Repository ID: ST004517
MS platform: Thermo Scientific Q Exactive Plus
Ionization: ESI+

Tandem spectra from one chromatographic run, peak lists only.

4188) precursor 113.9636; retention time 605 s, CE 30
58.5228	10
67.7992	100
97.4218	24
97.4282	29

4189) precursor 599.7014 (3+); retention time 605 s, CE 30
124.0807	13
131.0703	7
133.0859	100
146.0939	9
155.0992	13
164.1046	5
168.1068	4
175.0966	5
177.1122	52
199.1254	23
199.6270	4
207.6387	5
221.1386	33
229.6520	7
243.1517	16
251.6644	6
265.1645	9
283.1754	6

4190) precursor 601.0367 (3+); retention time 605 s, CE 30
124.0806	10
129.0545	9
131.0703	16
133.0860	100
147.0654	13
155.0992	11
175.0966	12
177.1123	47
199.1254	15
221.1386	27
229.6524	10
243.1517	11
251.6647	11
583.6830	9
584.0189	10
589.3593	26
589.6931	23
601.0389	20

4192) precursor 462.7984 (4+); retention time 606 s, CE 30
133.0859	100
134.0893	6
146.0939	12
155.0991	15
164.1045	6
177.1123	58
199.1254	23
207.6389	7
221.1387	35
229.6518	9
243.1516	19
251.6650	10
265.1649	10
270.8397	7
273.6774	7
283.1752	7
285.5152	6
547.3357	6

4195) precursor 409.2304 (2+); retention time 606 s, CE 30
88.0233	14
89.0598	40
110.0363	100
110.5379	11
133.0859	16
193.0497	18
195.1228	8
237.0760	11
273.1338	12
281.1024	18
295.1466	35
295.6479	12
303.6595	8
317.1599	11
325.1286	15
369.1547	15
392.2043	13
413.1803	7

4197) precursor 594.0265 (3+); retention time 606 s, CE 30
124.0807	19
131.0704	7
133.0859	100
134.0892	4
146.0938	12
155.0991	19
164.1045	8
168.1069	7
175.0966	6
177.1122	64
199.1253	32
199.6270	5
221.1386	37
221.6404	5
243.1518	12
265.1648	7
283.1754	8
327.2014	5

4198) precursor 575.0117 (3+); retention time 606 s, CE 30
124.0805	14
129.0546	5
131.0702	13
133.0858	100
146.0938	10
147.0652	9
155.0990	10
168.1072	5
175.0967	8
177.1121	48
178.1160	5
191.0912	6
199.1254	18
221.1386	26
229.6521	6
243.1515	10
265.1646	8
283.1746	5

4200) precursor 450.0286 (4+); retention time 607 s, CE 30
124.0806	21
131.0700	5
133.0859	100
134.0893	5
146.0939	15
155.0990	18
164.1043	6
168.1070	7
175.0964	4
177.1121	63
199.1254	28
199.6268	5
221.1385	30
221.6406	6
243.1517	15
265.1644	9
283.1753	8
327.2016	5

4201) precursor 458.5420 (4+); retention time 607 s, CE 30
131.0701	7
133.0858	100
146.0937	8
155.0991	11
164.1043	6
177.1121	62
193.0496	7
199.1253	24
221.1385	39
221.6395	8
229.6519	9
243.1514	17
243.6521	5
251.6647	8
265.1644	14
273.6772	6
283.1753	7
591.3612	6

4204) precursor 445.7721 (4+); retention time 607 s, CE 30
124.0806	23
131.0702	5
133.0859	100
134.0893	7
146.0938	13
149.0234	11
155.0991	18
164.1044	6
168.1067	8
177.1121	54
193.0495	31
194.0529	10
199.1251	17
221.1384	20
237.0759	39
238.0793	21
283.1754	7
327.2012	5

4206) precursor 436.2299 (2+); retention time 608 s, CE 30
73.0288	5
80.0548	3
87.0441	10
88.0232	4
89.0597	56
97.4234	4
110.0362	16
131.0702	2
133.0858	31
149.0233	27
156.0774	2
177.1121	12
193.0494	58
194.0529	6
221.1387	3
237.0757	100
238.0790	11
281.1013	2

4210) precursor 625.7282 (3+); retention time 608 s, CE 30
133.0859	100
146.0938	8
155.0990	8
177.1122	56
199.1253	17
207.6386	9
221.1386	32
229.6524	12
243.1517	13
251.6652	15
265.1649	9
273.6779	10
295.6909	7
614.3785	11
620.0541	28
620.3889	25
620.7224	8
625.7281	15

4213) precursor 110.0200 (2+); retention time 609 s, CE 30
61.5946	20
65.1343	20
65.6570	18
67.4860	21
67.9792	40
67.9831	100
80.6622	18
97.4253	73
137.1834	21

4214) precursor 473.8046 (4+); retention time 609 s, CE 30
131.0702	6
133.0858	100
134.0892	6
146.0938	10
155.0990	14
177.1120	57
199.1253	21
221.1384	33
229.6518	11
243.1515	15
251.6647	10
265.1645	9
270.8402	7
273.6781	6
283.1754	7
452.9480	8
453.2832	6
591.3626	7

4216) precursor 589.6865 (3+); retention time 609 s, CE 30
124.0806	15
129.0545	9
131.0701	15
133.0858	100
134.0892	5
146.0938	8
147.0651	6
155.0990	11
168.1067	5
175.0963	9
177.1121	53
199.1253	20
221.1384	30
229.6516	7
235.1179	5
243.1518	13
265.1649	8
283.1754	8

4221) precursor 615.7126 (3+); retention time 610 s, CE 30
131.0702	12
133.0858	100
134.0891	8
147.0652	13
155.0989	10
175.0965	9
177.1121	53
191.0915	8
199.1255	13
221.1385	28
229.6518	9
243.1518	10
251.6646	11
598.3585	10
604.0346	27
604.3679	22
604.7020	9
615.7130	20

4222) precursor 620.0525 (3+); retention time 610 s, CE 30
131.0701	7
133.0858	100
146.0936	7
155.0991	10
177.1121	54
199.1252	19
207.6387	9
221.1385	35
221.6402	5
229.6519	18
243.1517	13
251.6647	15
265.1646	9
273.6776	9
283.1747	7
295.6909	6
309.1906	5
353.2177	5

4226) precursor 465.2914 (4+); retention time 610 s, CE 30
131.0702	7
133.0859	100
134.0893	6
146.0939	12
155.0991	16
164.1044	7
168.1071	5
177.1122	62
199.1254	24
199.6271	5
207.6391	5
221.1387	37
221.6400	7
229.6519	7
243.1518	16
251.6648	5
265.1648	11
283.1747	6

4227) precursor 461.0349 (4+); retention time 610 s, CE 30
131.0704	6
133.0859	100
134.0892	5
146.0938	13
155.0992	20
164.1045	7
168.1070	10
175.0965	5
177.1122	63
193.0494	6
199.1253	26
221.1387	33
221.6401	5
237.0762	6
243.1517	13
265.1650	8
283.1753	8
327.2021	5

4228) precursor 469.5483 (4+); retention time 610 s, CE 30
131.0704	6
133.0859	100
134.0889	6
146.0938	10
155.0991	13
164.1043	5
177.1122	57
199.1254	21
207.6386	5
221.1386	32
221.6405	5
229.6517	10
243.1518	17
251.6646	9
265.1646	11
273.6778	5
283.1756	6
327.2013	5

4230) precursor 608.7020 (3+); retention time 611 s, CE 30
131.0702	7
133.0858	100
134.0890	5
146.0937	12
155.0990	18
164.1044	6
168.1070	6
175.0965	6
177.1121	65
177.6140	5
199.1252	33
199.6267	7
221.1385	35
221.6404	5
243.1515	13
265.1644	6
283.1751	7
327.2007	4

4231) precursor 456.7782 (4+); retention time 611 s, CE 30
131.0702	6
133.0858	100
134.0892	6
146.0937	16
155.0990	17
164.1041	8
168.1068	9
175.0964	4
177.1121	55
178.1151	4
199.1252	18
199.6273	4
221.1385	20
243.1516	5
265.1645	4
283.1753	8
327.2018	5
415.2537	3

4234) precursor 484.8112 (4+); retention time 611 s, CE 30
146.0936	17
155.0990	20
177.1121	100
199.1252	41
207.6381	10
221.1385	60
229.6517	18
243.1517	28
251.6641	19
265.1645	22
270.8408	13
273.6776	11
283.1743	10
285.5153	15
309.1903	10
476.2990	14
476.5485	18
591.3604	9

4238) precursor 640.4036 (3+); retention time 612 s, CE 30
133.0858	100
146.0937	10
155.0990	12
177.1120	55
199.1252	17
221.1386	31
229.6516	17
243.1516	15
251.6651	18
265.1647	10
273.6781	13
629.0533	10
629.3897	8
634.7291	38
635.0635	26
635.3965	16
640.4044	24
819.5089	8

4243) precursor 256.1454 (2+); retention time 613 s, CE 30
60.0814	27
67.0547	20
67.7929	11
79.0545	17
81.0701	15
85.0285	100
88.0393	30
93.0698	19
95.0855	20
105.0698	13
107.0491	11
144.1021	13
147.5886	17
160.5966	18
162.1125	38
167.6042	30
174.6119	19
195.6356	17

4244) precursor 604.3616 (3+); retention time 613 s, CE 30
129.0548	6
131.0703	16
133.0859	100
146.0938	8
147.0648	6
155.0992	12
168.1070	5
175.0965	10
177.1121	51
191.0913	5
199.1251	20
221.1387	31
229.6522	6
235.1177	7
243.1520	13
265.1649	9
283.1760	6
309.1905	5

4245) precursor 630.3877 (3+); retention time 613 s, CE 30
131.0703	14
133.0859	100
147.0651	11
155.0991	10
175.0966	10
177.1121	55
199.1253	16
221.1385	30
229.6520	11
243.1514	14
251.6649	10
273.6779	11
613.0337	10
618.7094	29
619.0446	25
619.3777	14
624.7128	10
630.3890	25

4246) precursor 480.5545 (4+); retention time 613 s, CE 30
133.0859	100
146.0937	10
155.0991	15
164.1042	6
168.1072	7
177.1122	64
193.0497	6
199.1252	25
207.6386	6
221.1386	39
221.6399	7
229.6520	10
243.1516	19
251.6646	10
265.1649	13
273.6779	6
283.1753	7
300.1913	6

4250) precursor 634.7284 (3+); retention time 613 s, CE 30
131.0703	7
133.0859	100
134.0893	6
146.0938	6
155.0992	10
175.0965	6
177.1122	56
199.1254	19
207.6389	8
221.1387	33
229.6520	16
243.1517	14
251.6647	15
265.1648	8
273.6779	9
283.1753	7
285.5159	6
327.2020	6

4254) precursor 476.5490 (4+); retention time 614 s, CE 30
133.0859	100
134.0892	8
146.0939	10
149.0235	14
155.0990	18
177.1122	56
193.0496	38
194.0531	12
199.1254	25
221.1387	36
229.6520	7
237.0760	73
238.0794	33
239.0813	8
243.1517	16
265.1647	11
283.1754	7
697.4425	9

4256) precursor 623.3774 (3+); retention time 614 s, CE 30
131.0701	8
133.0858	100
134.0894	5
146.0938	12
155.0989	18
164.1043	7
168.1067	7
175.0962	7
177.1121	71
199.1252	36
199.6270	7
221.1385	41
221.6402	6
243.1514	15
265.1646	8
283.1754	9
327.2004	6
468.2138	6

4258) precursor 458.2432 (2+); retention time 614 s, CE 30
73.0288	11
80.0547	6
87.0441	17
88.0231	4
89.0597	67
102.0675	5
103.0388	6
110.0361	15
117.0546	5
133.0858	42
149.0233	19
155.0987	4
177.1120	16
193.0494	44
221.1385	4
237.0757	100
238.0790	11
281.1014	4

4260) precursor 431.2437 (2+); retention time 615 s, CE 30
88.0233	10
89.0597	58
110.0362	100
110.5380	11
133.0858	27
176.0755	9
193.0494	21
237.0759	13
251.1204	12
273.1331	17
281.1019	23
295.1463	25
317.1597	11
325.1282	23
369.1541	18
414.2183	24
414.7186	14
422.7299	8

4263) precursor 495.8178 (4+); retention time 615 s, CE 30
146.0935	18
155.0990	22
168.1069	11
177.1121	100
193.0495	21
199.1252	40
207.6388	11
221.1385	60
221.6405	11
229.6517	20
237.0759	24
243.1515	28
251.6646	20
265.1646	20
270.8404	12
273.6779	12
283.1751	12
300.1905	12

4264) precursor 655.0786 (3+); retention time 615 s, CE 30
155.0991	21
177.1121	100
199.1251	28
207.6386	18
221.1385	54
229.6516	26
243.1520	23
251.6645	31
265.1644	14
273.6781	23
283.1753	13
643.7286	15
649.4045	72
649.7383	52
650.0737	26
655.0797	60
841.5264	14
863.5359	16

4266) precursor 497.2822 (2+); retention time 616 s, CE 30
73.0289	25
80.0548	11
87.0442	19
89.0598	100
90.0631	7
102.0675	10
110.0362	9
133.0860	59
134.0894	6
149.0235	23
177.1122	24
193.0496	93
194.0529	8
199.1255	7
221.1385	10
237.0760	79
238.0796	8
740.4638	9

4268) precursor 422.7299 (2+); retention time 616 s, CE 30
67.9500	21
88.0234	9
89.0598	59
97.4269	9
110.0363	100
110.5382	14
133.0859	27
149.0234	12
193.0502	22
237.0764	15
251.1203	13
273.1342	16
281.1022	27
295.1467	23
317.1598	10
325.1284	22
369.1566	15
405.2647	14

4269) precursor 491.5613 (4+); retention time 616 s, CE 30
146.0938	15
155.0992	24
164.1044	9
168.1070	10
175.0963	8
177.1122	100
199.1254	36
199.6273	8
207.6391	10
221.1386	64
221.6402	9
229.6521	19
243.1517	27
251.6647	17
265.1646	18
270.8401	12
273.6776	10
283.1751	11

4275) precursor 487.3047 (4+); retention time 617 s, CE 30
134.0893	9
146.0937	18
155.0991	24
164.1045	10
168.1068	10
175.0968	9
177.1121	100
199.1252	38
207.6389	8
221.1385	59
221.6401	9
229.6520	11
243.1518	26
251.6645	10
265.1648	19
283.1753	10
285.5155	8
327.2014	8

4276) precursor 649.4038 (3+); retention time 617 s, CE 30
146.0938	12
155.0991	19
175.0966	10
177.1121	100
199.1252	37
207.6387	22
221.1385	64
229.6518	32
243.1517	33
251.6646	30
256.1650	9
265.1643	18
270.8402	11
273.6780	21
283.1751	13
285.5152	9
295.6911	13
353.2173	10

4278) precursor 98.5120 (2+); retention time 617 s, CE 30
53.0394	11
55.0548	20
57.9355	14
70.0655	12
72.9376	24
73.6840	6
79.0545	23
81.0701	100
87.0041	27
92.9132	7
101.8854	7
102.5009	7
113.9636	18
115.9641	8
131.9734	9
163.0846	8

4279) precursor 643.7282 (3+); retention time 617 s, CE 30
133.0858	100
134.0892	5
146.0936	9
155.0990	14
168.1069	5
175.0964	7
177.1121	59
199.1251	26
207.6387	5
221.1385	42
221.6407	6
229.6521	10
243.1514	20
251.6647	8
265.1645	11
270.8397	6
283.1754	7
309.1901	5

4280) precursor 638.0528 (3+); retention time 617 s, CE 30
133.0859	100
134.0892	5
146.0938	11
155.0991	23
164.1045	8
168.1069	7
175.0966	6
177.1121	68
177.6136	5
190.1196	4
199.1253	38
199.6268	5
221.1387	40
221.6396	5
243.1518	18
265.1649	8
283.1753	9
327.2025	4

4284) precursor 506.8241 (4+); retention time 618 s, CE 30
146.0939	15
155.0992	21
177.1123	100
199.1255	37
199.6274	10
221.1387	60
229.6519	25
243.1517	28
251.6653	19
265.1649	19
270.8400	10
273.6788	16
283.1748	11
285.5156	10
300.1912	13
498.3136	16
498.5627	16
498.8141	13

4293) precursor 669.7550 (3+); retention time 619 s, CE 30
155.0991	18
177.1122	100
199.1253	30
207.6389	19
221.1386	52
229.6520	29
243.1518	28
251.6650	27
265.1648	17
273.6778	21
295.6912	14
658.4049	14
658.7388	14
664.0809	48
664.4142	69
664.7488	30
669.7565	40
886.0526	12

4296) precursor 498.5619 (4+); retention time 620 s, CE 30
146.0938	16
149.0236	15
155.0991	23
175.0966	10
177.1122	100
193.0496	38
194.0530	13
199.1253	43
221.1386	58
221.6403	11
229.6521	16
237.0760	92
238.0794	40
243.1518	27
251.6649	12
265.1648	17
283.1756	12
741.4693	12

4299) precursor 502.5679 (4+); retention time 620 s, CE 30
146.0938	14
155.0991	22
175.0967	10
177.1122	100
193.0499	12
199.1254	39
207.6388	11
221.1387	70
221.6398	11
229.6521	19
237.0761	14
243.1517	30
251.6650	18
265.1647	21
270.8401	12
273.6779	12
283.1754	11
285.5158	12

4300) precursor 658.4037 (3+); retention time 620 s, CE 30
146.0938	15
155.0991	23
164.1047	8
168.1069	9
175.0966	12
177.1122	100
199.1254	47
207.6385	8
221.1387	64
221.6405	10
229.6518	13
243.1517	34
251.6651	12
256.1634	8
265.1650	21
270.8402	10
273.6784	8
283.1758	13

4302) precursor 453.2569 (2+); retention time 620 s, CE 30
88.0231	13
89.0598	60
110.0362	100
110.5379	12
133.0859	27
149.0234	8
176.0756	8
193.0496	21
237.0758	13
273.1332	8
281.1020	24
295.1466	14
317.1596	18
325.1283	22
339.1729	8
369.1545	18
436.2301	18
436.7321	11

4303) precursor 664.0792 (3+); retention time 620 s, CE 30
155.0990	18
175.0969	12
177.1122	100
199.1253	38
207.6387	18
221.1385	65
229.6519	33
243.1514	26
251.6647	28
265.1648	21
270.8405	11
273.6777	24
283.1756	15
285.5161	11
353.2177	10
819.5106	10
863.5362	10
885.5507	12

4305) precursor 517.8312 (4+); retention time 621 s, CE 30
146.0939	15
155.0991	21
177.1122	100
193.0495	34
199.1253	34
207.6388	13
221.1386	58
221.6402	10
229.6519	22
237.0759	34
243.1516	24
251.6647	18
265.1648	18
273.6777	13
283.1756	11
285.5161	10
509.3190	10
784.4900	11

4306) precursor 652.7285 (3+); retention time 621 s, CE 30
146.0937	16
155.0991	25
164.1041	10
168.1070	10
175.0967	11
177.1122	100
177.6137	7
178.1158	5
190.1196	6
199.1253	46
199.6268	11
221.1385	56
221.6401	6
243.1515	19
265.1647	14
283.1754	11
309.1911	5
327.2008	9

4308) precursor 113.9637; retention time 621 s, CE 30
54.3832	11
67.8951	100
74.7864	10
83.2924	11
97.4268	37
107.9715	11

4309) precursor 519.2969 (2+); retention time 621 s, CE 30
73.0289	17
80.0548	7
87.0442	17
89.0598	80
90.0631	5
102.0676	8
110.0363	11
133.0859	48
149.0235	24
177.1121	17
193.0496	100
194.0530	9
221.1386	9
237.0759	74
238.0797	8
510.7823	6
784.4910	8
828.5165	5

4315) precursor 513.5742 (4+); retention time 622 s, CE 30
146.0939	18
155.0991	23
168.1068	9
177.1122	100
199.1253	43
207.6389	12
221.1387	70
221.6402	9
229.6521	20
243.1517	30
251.6650	15
265.1649	22
270.8402	12
273.6783	15
283.1754	11
285.5157	11
295.6909	11
309.1917	9

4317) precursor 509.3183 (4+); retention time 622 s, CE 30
146.0939	17
155.0991	22
168.1070	11
175.0966	10
177.1123	100
193.0498	18
199.1255	39
207.6386	9
221.1387	60
221.6404	9
229.6520	16
237.0760	22
243.1518	28
251.6650	13
265.1649	18
273.6780	8
283.1754	10
309.1914	8

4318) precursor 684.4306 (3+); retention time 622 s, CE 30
155.0991	18
177.1122	100
199.1254	32
207.6389	17
221.1387	55
229.6520	29
243.1515	20
251.6647	29
265.1649	15
273.6779	25
283.1747	13
673.4145	17
678.7563	57
679.0901	79
679.4233	40
684.4318	58
863.5383	15
885.5529	14

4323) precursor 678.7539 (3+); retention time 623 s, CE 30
146.0939	11
155.0990	20
175.0966	12
177.1121	100
199.1252	38
207.6387	15
221.1386	60
229.6521	28
243.1515	25
251.6648	26
265.1646	17
270.8399	12
273.6779	22
283.1752	13
285.5161	12
295.6911	12
353.2176	11
885.5505	11

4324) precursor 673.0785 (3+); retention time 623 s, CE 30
146.0938	15
155.0990	24
168.1066	9
175.0963	9
177.1122	100
199.1253	44
199.6270	9
207.6385	10
221.1385	59
221.6410	8
229.6521	19
243.1514	28
251.6644	14
256.1642	9
265.1644	19
283.1747	9
285.5157	8
309.1920	7

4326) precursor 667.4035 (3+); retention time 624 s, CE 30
146.0938	16
155.0991	25
155.6003	6
164.1044	8
168.1071	11
175.0965	11
177.1121	100
177.6139	9
178.1154	7
190.1191	8
199.1253	45
199.6273	11
221.1386	49
221.6402	11
243.1515	21
243.6534	7
265.1646	11
283.1750	12

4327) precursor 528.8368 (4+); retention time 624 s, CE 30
146.0936	17
155.0991	22
177.1121	100
199.1253	42
207.6387	12
221.1385	61
221.6400	9
229.6521	21
243.1517	28
251.6645	17
265.1645	20
270.8403	11
273.6777	15
283.1752	11
285.5153	14
295.6915	10
520.3253	17
520.5759	17

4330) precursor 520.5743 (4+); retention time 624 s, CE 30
149.0233	14
155.0990	7
177.1120	36
193.0495	38
194.0529	13
199.1252	12
221.1385	22
237.0758	100
238.0792	40
239.0811	10
243.1518	8
251.6646	5
265.1644	7
281.1018	5
511.2835	9
511.7856	8
785.4935	12
786.4982	7

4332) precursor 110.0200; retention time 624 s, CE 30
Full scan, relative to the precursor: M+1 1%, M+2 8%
68.1899	100
92.6167	14
94.9874	16
97.4272	36
102.4537	14
103.9646	15

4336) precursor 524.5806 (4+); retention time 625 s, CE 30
146.0939	15
155.0992	22
168.1068	11
177.1123	100
193.0496	12
199.1254	38
207.6389	13
221.1387	59
221.6404	11
229.6523	17
237.0760	13
243.1518	27
251.6651	18
265.1647	19
270.8400	13
273.6779	14
283.1752	10
309.1911	9

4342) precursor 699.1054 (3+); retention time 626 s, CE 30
146.0938	15
155.0989	20
177.1121	100
199.1252	26
207.6384	17
221.1385	57
229.6518	30
243.1515	25
251.6647	29
265.1643	18
273.6777	24
693.4310	55
693.7648	77
694.0984	34
694.4330	13
699.1064	73
886.0513	12
907.5645	12

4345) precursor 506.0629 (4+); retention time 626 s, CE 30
146.0936	16
155.0990	24
164.1046	7
175.0963	14
177.1121	100
190.1204	7
193.0500	10
199.1252	42
199.6270	8
221.1385	51
221.6406	9
229.6521	10
237.0760	15
243.1518	26
251.6654	12
265.1657	14
273.6780	7
283.1751	10

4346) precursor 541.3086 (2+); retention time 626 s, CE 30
80.0547	5
87.0441	15
89.0597	71
102.0675	6
110.0362	13
124.0805	3
133.0858	39
149.0234	24
177.1121	15
193.0495	100
194.0528	9
221.1384	7
237.0758	72
238.0792	8
281.1020	5
532.7964	8
828.5182	8
872.5424	5

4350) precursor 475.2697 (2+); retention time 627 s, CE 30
88.0231	13
89.0597	68
110.0362	100
110.5379	12
133.0858	34
177.1121	10
193.0496	22
237.0758	15
273.1332	9
281.1020	24
295.1468	9
317.1601	12
325.1285	21
339.1724	9
369.1545	15
458.2440	17
458.7451	10
466.7569	11

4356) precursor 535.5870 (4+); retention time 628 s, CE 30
155.0990	20
168.1069	9
175.0965	9
177.1121	100
199.1253	43
207.6387	14
221.1385	69
229.6518	26
243.1515	30
243.6532	10
251.6646	20
256.1647	11
265.1646	22
273.6779	16
283.1750	10
285.5153	14
300.1906	9
327.2014	9

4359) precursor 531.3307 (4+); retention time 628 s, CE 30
146.0937	16
155.0990	23
164.1045	9
168.1068	10
177.1121	100
199.1252	42
199.6272	9
207.6385	12
221.1385	71
221.6396	9
229.6518	16
237.0758	9
243.1516	30
251.6647	15
265.1646	21
270.8400	11
273.6776	11
283.1752	12

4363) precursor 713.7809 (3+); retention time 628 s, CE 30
155.0992	21
175.0968	13
177.1122	100
199.1255	32
207.6387	17
221.1387	55
229.6518	29
243.1514	25
251.6647	29
265.1645	17
273.6780	26
283.1751	14
702.7631	17
708.1071	47
708.4407	78
708.7756	40
713.7823	74
930.0807	13

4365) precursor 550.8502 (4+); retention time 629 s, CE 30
155.0992	19
175.0972	10
177.1122	100
199.1254	35
221.1387	61
221.6402	10
229.6523	17
243.1517	24
251.6652	20
265.1646	16
270.8404	14
273.6780	14
285.5160	15
295.6914	11
300.1916	12
542.5895	15
542.8420	13
546.8453	14

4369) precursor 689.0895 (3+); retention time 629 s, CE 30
155.0991	18
177.1122	100
199.1255	23
221.1386	43
229.6515	18
235.1176	15
236.6417	14
251.6647	17
258.6541	18
265.1649	21
273.6778	15
280.6677	19
677.7400	14
683.4132	48
683.7507	70
684.0811	31
684.4175	15
689.0912	85

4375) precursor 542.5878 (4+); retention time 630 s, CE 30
149.0235	11
155.0992	22
168.1069	10
175.0965	13
177.1123	100
193.0498	19
199.1255	38
207.6391	11
221.1387	63
221.6406	13
229.6520	18
237.0761	54
238.0793	22
243.1517	31
251.6650	11
265.1649	20
283.1752	10
285.5159	10
